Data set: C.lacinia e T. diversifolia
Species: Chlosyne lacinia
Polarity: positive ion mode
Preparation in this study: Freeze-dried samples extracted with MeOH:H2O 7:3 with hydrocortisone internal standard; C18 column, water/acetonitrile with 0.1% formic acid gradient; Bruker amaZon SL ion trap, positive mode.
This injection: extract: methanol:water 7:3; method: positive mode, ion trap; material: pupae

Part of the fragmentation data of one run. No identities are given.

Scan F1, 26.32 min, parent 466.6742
strong (>30%): 448.4426
medium (5-30%): 449.4315 423.3235
weak (<5%): 393.4607 295.2883

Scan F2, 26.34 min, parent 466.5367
strong (>30%): 448.4115
medium (5-30%): 449.4377
weak (<5%): 423.3689 392.4138

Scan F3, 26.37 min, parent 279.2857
strong (>30%): 219.1188 205.1664 201.1045 149.1317
medium (5-30%): 223.1171
weak (<5%): 233.1792 187.2416

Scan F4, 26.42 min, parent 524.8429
strong (>30%): 506.4599 184.1483
medium (5-30%): 507.5588

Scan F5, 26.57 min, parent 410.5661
strong (>30%): 364.3580 362.3716
medium (5-30%): 392.2999 354.2114 326.2928 316.3516 299.3019 243.2415 187.2141 133.1374

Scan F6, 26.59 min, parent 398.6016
strong (>30%): 381.2849 342.3248 302.1824 288.2818 276.2827 274.2413 262.2638 243.2833 220.2029 177.1839

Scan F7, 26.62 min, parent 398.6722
strong (>30%): 316.3249 304.3657 302.1712 290.2745 276.2883 274.2235 262.3051 261.2692 248.2527 234.2859

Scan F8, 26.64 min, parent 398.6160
strong (>30%): 342.3614 316.3261 314.3346 304.2890 290.3569 276.2746 274.1847 262.2018 261.3063 220.1608

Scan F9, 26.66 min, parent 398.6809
strong (>30%): 342.2745 318.3277 304.2809 302.2784 290.3298 276.2603 262.2662 248.2927 243.2107 234.1851

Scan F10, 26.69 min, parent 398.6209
strong (>30%): 318.3822 304.2691 302.3293 290.3037 288.2982 276.2274 262.2903 261.3084 248.2443 187.2124

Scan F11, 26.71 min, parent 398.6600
strong (>30%): 342.3019 328.2879 304.2941 302.2609 290.2528 274.2815 262.2438 261.3037 248.2493 243.2703

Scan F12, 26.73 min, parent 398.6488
strong (>30%): 342.3352 318.2432 304.1984 302.3091 300.2957 276.3140 262.2729 243.2793 234.2122
medium (5-30%): 316.3509

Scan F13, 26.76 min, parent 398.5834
strong (>30%): 342.3423 304.3217 302.2698 276.2914 274.3126 262.3169 261.3006 248.1960 243.2646 234.2536

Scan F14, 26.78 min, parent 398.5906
strong (>30%): 328.2540 316.3015 304.1917 290.2985 274.2489 262.2704 261.2851 248.2933 243.3080 220.2187

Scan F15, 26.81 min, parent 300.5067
strong (>30%): 283.3235
medium (5-30%): 282.3701

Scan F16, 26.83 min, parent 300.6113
strong (>30%): 283.3117
medium (5-30%): 282.3510

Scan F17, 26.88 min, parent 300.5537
strong (>30%): 283.3090
medium (5-30%): 282.3348

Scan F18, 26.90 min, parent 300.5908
strong (>30%): 283.2910
medium (5-30%): 177.2112

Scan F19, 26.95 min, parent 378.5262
strong (>30%): 332.3337 261.2928 243.2564
medium (5-30%): 360.3352 316.1797 276.3418 268.2288 228.2158 215.2296 173.1755

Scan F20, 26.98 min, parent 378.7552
strong (>30%): 332.4026 261.2891 243.2963
medium (5-30%): 360.3804 336.3061 294.2269 282.2383 270.2976 254.2044 145.1581

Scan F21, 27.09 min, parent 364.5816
strong (>30%): 261.3057
medium (5-30%): 243.2412 233.2732 145.0857
weak (<5%): 187.1795 159.1792

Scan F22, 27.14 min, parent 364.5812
strong (>30%): 173.1668 159.1483 145.1796
medium (5-30%): 256.2102 149.1787

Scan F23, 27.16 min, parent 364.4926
strong (>30%): 261.3175
medium (5-30%): 243.2579 173.1459 149.1340 133.0855
weak (<5%): 191.2106 161.1479

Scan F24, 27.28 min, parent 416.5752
strong (>30%): 154.1911 137.1266
medium (5-30%): 399.4459 359.2106 358.3354 318.2234
weak (<5%): 348.9985 346.2416 264.2744 147.1749

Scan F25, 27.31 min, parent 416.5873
strong (>30%): 154.1973 137.1442
medium (5-30%): 400.3716 358.3540 353.0858 318.3366 263.3015 250.1830
weak (<5%): 347.2733 320.2054

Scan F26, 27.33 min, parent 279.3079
strong (>30%): 219.1035 149.1428
medium (5-30%): 205.1652 201.1419
weak (<5%): 203.9619 150.1793

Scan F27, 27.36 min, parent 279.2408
strong (>30%): 219.1217 149.1306
medium (5-30%): 205.2066 201.1920
weak (<5%): 261.1979

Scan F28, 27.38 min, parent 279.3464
strong (>30%): 219.1155 149.1117
medium (5-30%): 205.1275 201.1285
weak (<5%): 233.2236 209.2105

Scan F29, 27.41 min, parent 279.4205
strong (>30%): 219.1275 149.0741
medium (5-30%): 220.2631 205.1972 201.1653
weak (<5%): 223.0726 167.1442

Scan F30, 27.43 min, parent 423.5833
strong (>30%): 353.2826 308.3046 297.0857 241.2732
medium (5-30%): 385.3062 367.2102 365.3044 354.8844 354.3788 251.0537

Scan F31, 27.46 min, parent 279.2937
strong (>30%): 219.1370 149.1339
medium (5-30%): 205.0581 201.1613

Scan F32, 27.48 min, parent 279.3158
strong (>30%): 219.1362 149.1636
medium (5-30%): 205.1052 201.0837
weak (<5%): 233.1649

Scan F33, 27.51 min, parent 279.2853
strong (>30%): 219.1216 149.1207
medium (5-30%): 261.2356 206.1170 205.1550 204.8834 201.1512
weak (<5%): 173.1166 166.0539

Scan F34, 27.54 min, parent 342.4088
strong (>30%): 314.2420 301.2216 300.9998 272.2111 229.0281 167.0543
medium (5-30%): 325.2941 324.3380

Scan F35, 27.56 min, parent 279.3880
strong (>30%): 219.1338 205.1601 149.1244
medium (5-30%): 201.1641
weak (<5%): 220.1171 191.1170 166.2102

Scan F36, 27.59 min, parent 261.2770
strong (>30%): 243.1671 215.1365
medium (5-30%): 225.1634 219.0966 201.1141 199.1924 171.0969
weak (<5%): 217.2417 197.1844 185.1795

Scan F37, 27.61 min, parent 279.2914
strong (>30%): 219.1383 149.1152
medium (5-30%): 237.2422 233.1704 205.0131 201.0927
weak (<5%): 243.1483 223.1880

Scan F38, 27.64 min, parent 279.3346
strong (>30%): 219.1373 149.1188
medium (5-30%): 243.2074 205.1509 201.0923
weak (<5%): 201.1923 189.9921

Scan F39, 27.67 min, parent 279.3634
strong (>30%): 219.1384 149.1471
medium (5-30%): 205.2123 204.9954 201.0776
weak (<5%): 260.2109 223.0860 215.0856 207.1794

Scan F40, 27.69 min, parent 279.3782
strong (>30%): 219.1109 149.1350
medium (5-30%): 205.1195 201.1138
weak (<5%): 167.0859

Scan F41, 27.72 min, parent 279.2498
strong (>30%): 219.1325 149.1103
medium (5-30%): 223.1180 205.0773 201.1236
weak (<5%): 236.2731 172.1793 171.1169

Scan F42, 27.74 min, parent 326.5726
strong (>30%): 309.3634 308.3830
medium (5-30%): 242.1967
weak (<5%): 265.2776

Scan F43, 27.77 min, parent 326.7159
strong (>30%): 309.3704 308.3573
medium (5-30%): 310.3602

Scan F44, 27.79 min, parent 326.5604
strong (>30%): 309.3117 308.3737
medium (5-30%): 135.1688
weak (<5%): 197.0859 163.2107 158.1481

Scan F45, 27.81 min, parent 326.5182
strong (>30%): 309.3767 308.3710

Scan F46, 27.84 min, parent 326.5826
strong (>30%): 309.3486 308.3112
medium (5-30%): 265.3357 223.2102 151.3354 123.1789
weak (<5%): 121.2396

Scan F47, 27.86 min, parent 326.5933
strong (>30%): 309.3382 308.3434
medium (5-30%): 163.1246
weak (<5%): 191.2418

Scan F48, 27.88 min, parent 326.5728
strong (>30%): 309.3128 308.2571
medium (5-30%): 308.3754
weak (<5%): 171.1795 161.2085

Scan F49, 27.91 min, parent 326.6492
strong (>30%): 309.3432
medium (5-30%): 308.3125 243.1796 158.1169
weak (<5%): 206.2107 191.2103

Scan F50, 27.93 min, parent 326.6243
strong (>30%): 309.3597 308.3671
medium (5-30%): 291.2804 247.2871 191.2415 147.1482 135.1603
weak (<5%): 284.3040 177.2106 163.2103

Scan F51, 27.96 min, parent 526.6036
strong (>30%): 508.4340 421.3819

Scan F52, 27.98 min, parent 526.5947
strong (>30%): 508.4120 421.3642 341.3320
weak (<5%): 354.2488

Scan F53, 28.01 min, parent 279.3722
strong (>30%): 219.1516 201.1444 149.1222
medium (5-30%): 261.1488 237.1485 205.1392 171.1482
weak (<5%): 204.8183 173.0857

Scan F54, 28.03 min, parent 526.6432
strong (>30%): 508.4081 421.3891 341.3843
weak (<5%): 465.4627 354.3928

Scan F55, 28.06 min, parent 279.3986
strong (>30%): 219.1181 149.1267
medium (5-30%): 261.2090 205.1120 201.1368
weak (<5%): 223.1053

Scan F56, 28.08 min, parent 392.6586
strong (>30%): 346.3899 261.2998
medium (5-30%): 374.3834 308.2639 298.3469 296.3102 270.3010 256.1790
weak (<5%): 290.3627 189.2023

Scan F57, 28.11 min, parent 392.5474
strong (>30%): 346.4294 261.3070
medium (5-30%): 374.4439 336.3568 284.3329 270.2783 243.2615 198.1484 161.1711 149.1737

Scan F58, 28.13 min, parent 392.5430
strong (>30%): 346.4183 261.2949 243.2469
medium (5-30%): 374.3950 310.3283 296.3564 290.3489 264.2078 262.3142 212.1264

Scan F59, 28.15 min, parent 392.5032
strong (>30%): 346.3750 261.3167 243.2724
medium (5-30%): 356.3046 329.3126 322.3983 284.2606 260.9930 205.1482 150.1767

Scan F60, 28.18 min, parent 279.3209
strong (>30%): 219.1745 149.0883
medium (5-30%): 270.7109 261.2103 205.1522 201.2170
weak (<5%): 223.1794 151.1400
